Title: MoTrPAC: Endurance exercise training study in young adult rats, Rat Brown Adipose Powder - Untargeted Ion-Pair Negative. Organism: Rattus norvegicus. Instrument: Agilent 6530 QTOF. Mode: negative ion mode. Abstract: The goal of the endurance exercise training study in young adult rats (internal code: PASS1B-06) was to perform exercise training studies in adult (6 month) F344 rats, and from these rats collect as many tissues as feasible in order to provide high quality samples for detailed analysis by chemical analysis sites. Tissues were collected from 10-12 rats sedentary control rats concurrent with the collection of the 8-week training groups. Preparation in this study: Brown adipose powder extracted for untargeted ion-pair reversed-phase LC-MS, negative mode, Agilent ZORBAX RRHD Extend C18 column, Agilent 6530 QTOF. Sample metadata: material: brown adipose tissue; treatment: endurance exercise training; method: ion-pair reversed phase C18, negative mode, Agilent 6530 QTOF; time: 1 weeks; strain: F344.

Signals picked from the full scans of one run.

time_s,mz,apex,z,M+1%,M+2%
402,735.030,9.2e3,-,-,-
402,550.994,7.9e3,-,-,-
402,995.057,7.0e3,-,-,-
402,475.000,6.9e3,-,-,-
402,253.050,5.9e3,-,-,-
402,397.079,5.5e3,-,-,-
402,421.069,5.2e3,-,-,-
402,729.015,4.7e3,-,-,-
402,437.057,4.0e3,-,-,-
402,923.011,3.8e3,-,-,-
402,290.965,3.6e3,-,-,-
402,841.009,3.3e3,-,-,-
402,929.018,3.1e3,-,-,-
402,486.955,3.0e3,-,-,-
403,907.044,9.2e3,1,27,-
403,647.014,8.6e3,-,-,-
403,386.985,7.9e3,-,-,-
403,350.978,7.3e3,-,-,-
403,973.077,7.2e3,1,31,-
403,1167.073,6.4e3,-,-,-
403,328.997,6.4e3,-,-,-
403,641.000,6.2e3,1,16,-
403,529.004,5.1e3,-,-,-
403,1013.023,4.6e3,-,-,-
403,723.009,4.4e3,-,-,-
403,901.029,4.1e3,-,-,-
403,834.996,3.8e3,-,-,-
403,274.992,3.7e3,-,-,-
403,1095.022,3.7e3,-,-,-
403,1101.038,3.5e3,-,-,-
403,1183.034,3.4e3,-,-,-
403,335.013,3.1e3,-,-,-
403,1104.986,3.0e3,1,56,-
403,473.066,2.7e3,-,-,-
403,1028.989,2.6e3,-,-,-
403,478.945,2.6e3,-,-,-
403,940.976,2.5e3,-,-,-
403,658.971,2.4e3,-,-,-
403,932.976,2.2e3,-,-,-
403,938.986,2.2e3,-,-,-
403,1161.053,2.1e3,-,-,-
404,286.948,7.9e3,-,-,-
404,813.014,6.3e3,1,30,-
404,1007.008,6.1e3,1,27,-
404,1073.038,5.1e3,-,-,-
404,830.985,3.1e3,-,-,-
404,1024.980,2.7e3,1,45,-
404,650.960,2.6e3,-,-,-
405,398.940,1.1e4,1,13,44
405,570.954,1.0e4,1,13,52
405,914.983,9.4e3,-,-,-
405,253.010,9.2e3,-,-,-
405,1097.022,9.1e3,1,21,-
405,1185.037,8.9e3,1,28,-
405,742.968,8.6e3,1,20,43
405,1163.056,7.5e3,1,31,-
405,634.994,7.3e3,-,-,-
405,250.974,7.0e3,-,-,-
405,1157.039,6.1e3,-,-,-
405,1108.978,6.1e3,1,27,55
405,603.051,5.6e3,-,-,-
405,1112.990,5.1e3,1,35,-
405,916.993,4.8e3,-,-,-
405,1083.989,4.3e3,-,-,-
405,1196.993,4.0e3,1,38,-
405,458.962,3.5e3,-,-,-
405,380.976,3.4e3,-,-,-
405,1002.998,3.1e3,-,-,-
405,467.901,3.0e3,-,-,-
405,822.972,2.8e3,-,-,-
405,656.974,2.8e3,-,-,-
405,592.937,2.8e3,-,-,-
405,560.079,2.6e3,-,-,-
405,363.032,2.5e3,-,-,-
405,764.950,2.3e3,-,-,-
405,642.915,2.2e3,-,-,-
405,640.916,2.1e3,-,-,-
405,306.894,2.1e3,-,-,-
406,558.999,1.0e4,-,-,-
406,918.993,8.5e3,1,29,15
406,268.978,6.6e3,-,-,-
406,470.901,4.8e3,-,-,-
406,828.990,4.5e3,-,-,-
406,925.007,3.9e3,-,-,-
406,994.985,3.5e3,-,-,-
406,178.884,3.5e3,-,-,-
406,288.944,3.1e3,-,-,-
406,468.900,3.1e3,-,-,-
406,936.964,3.0e3,1,36,-
406,472.903,2.8e3,-,-,-
406,1022.982,2.7e3,-,-,-
406,1130.962,2.6e3,-,-,-
406,420.923,2.5e3,-,-,-
406,1051.948,2.1e3,-,-,-
407,502.989,6.5e3,-,-,-
407,746.979,5.9e3,1,20,-
407,574.965,3.7e3,-,-,-
407,464.922,3.2e3,-,-,-
407,570.283,2.1e3,-,-,-
407,513.018,2.0e3,-,-,-
407,636.939,2.0e3,-,-,-
408,482.103,2.4e3,-,-,-
409,435.021,8.9e3,-,-,-
409,491.033,8.2e3,-,-,-
409,332.970,5.5e3,-,-,-
409,506.999,4.1e3,-,-,-
409,679.011,2.6e3,-,-,-
409,752.998,2.5e3,-,-,-
409,524.971,2.4e3,-,-,-
410,373.024,9.2e3,-,-,-
410,305.056,7.3e3,-,-,-
410,261.030,6.2e3,-,-,-
410,265.004,5.5e3,-,-,-
410,379.039,5.3e3,-,-,-
410,543.079,4.4e3,-,-,-
410,439.030,4.4e3,-,-,-
410,385.051,3.9e3,-,-,-
410,445.049,3.9e3,-,-,-
410,395.004,3.8e3,-,-,-
410,437.019,3.6e3,-,-,-
410,352.956,3.3e3,-,-,-
410,611.045,2.9e3,-,-,-
410,313.004,2.8e3,-,-,-
410,561.052,2.6e3,-,-,-
410,416.998,2.3e3,-,-,-
410,1024.042,2.1e3,-,-,-
410,319.018,2.1e3,-,-,-
411,263.007,1.0e4,-,-,-
411,387.058,3.3e3,-,-,-
411,595.040,2.7e3,-,-,-
411,982.996,2.3e3,-,-,-
411,459.001,2.3e3,-,-,-
414,567.019,8.7e3,-,-,-
414,409.997,8.7e3,-,-,-
414,422.962,7.5e3,-,-,-
414,1001.997,7.5e3,-,-,-
414,965.058,6.9e3,-,-,-
414,454.016,6.4e3,-,-,-
414,981.021,6.2e3,1,48,-
414,1059.009,5.9e3,-,-,-
414,986.032,5.6e3,1,31,-
414,1016.958,4.3e3,-,-,-
414,866.949,3.0e3,-,-,-
414,639.044,2.2e3,-,-,-
415,508.026,2.6e3,-,-,-
418,78.960,9.4e3,-,-,-
418,388.009,9.2e3,-,-,-
418,460.133,4.5e3,-,-,-
418,431.036,3.7e3,-,-,-
418,268.976,3.4e3,-,-,-
418,482.114,3.0e3,-,-,-
418,560.015,2.5e3,-,-,-
418,399.977,2.4e3,-,-,-
418,569.204,2.2e3,-,-,-
419,423.027,9.6e3,1,18,-
419,290.959,7.9e3,-,-,-
419,110.986,7.3e3,-,-,-
419,310.102,6.0e3,-,-,-
419,210.912,3.2e3,-,-,-
419,226.927,3.0e3,-,-,-
419,255.984,2.8e3,-,-,-
419,611.147,2.6e3,-,-,-
419,422.094,2.5e3,-,-,-
419,178.884,2.5e3,-,-,-
419,402.954,2.5e3,-,-,-
419,198.919,2.2e3,-,-,-
419,268.916,2.2e3,-,-,-
419,476.992,2.1e3,-,-,-
420,372.960,5.3e3,-,-,-
420,304.982,5.3e3,-,-,-
420,244.960,2.7e3,-,-,-
420,446.098,2.6e3,-,-,-
420,392.995,2.6e3,-,-,-
420,390.932,2.5e3,-,-,-
420,192.988,2.3e3,-,-,-
420,364.915,2.3e3,-,-,-
421,308.929,3.2e3,-,-,-
421,350.108,2.4e3,-,-,-
422,96.970,9.8e3,-,-,-
422,296.973,3.1e3,-,-,-
422,482.974,2.4e3,-,-,-
422,378.978,2.4e3,-,-,-
422,472.935,2.2e3,-,-,-
423,115.921,3.4e3,-,-,-
423,514.981,3.3e3,-,-,-
423,401.024,2.8e3,-,-,-
423,219.979,2.7e3,-,-,-
423,346.055,2.2e3,-,-,-
423,388.934,2.1e3,-,-,-
424,416.982,4.6e3,-,-,-
424,432.979,3.9e3,-,-,-
424,274.992,3.5e3,-,-,-
424,454.962,3.2e3,-,-,-
424,100.934,2.9e3,-,-,-
424,236.948,2.5e3,-,-,-
424,134.895,2.4e3,-,-,-
424,242.966,2.3e3,-,-,-
424,176.988,2.3e3,-,-,-
424,173.013,2.1e3,-,-,-
425,381.009,1.1e4,1,15,-
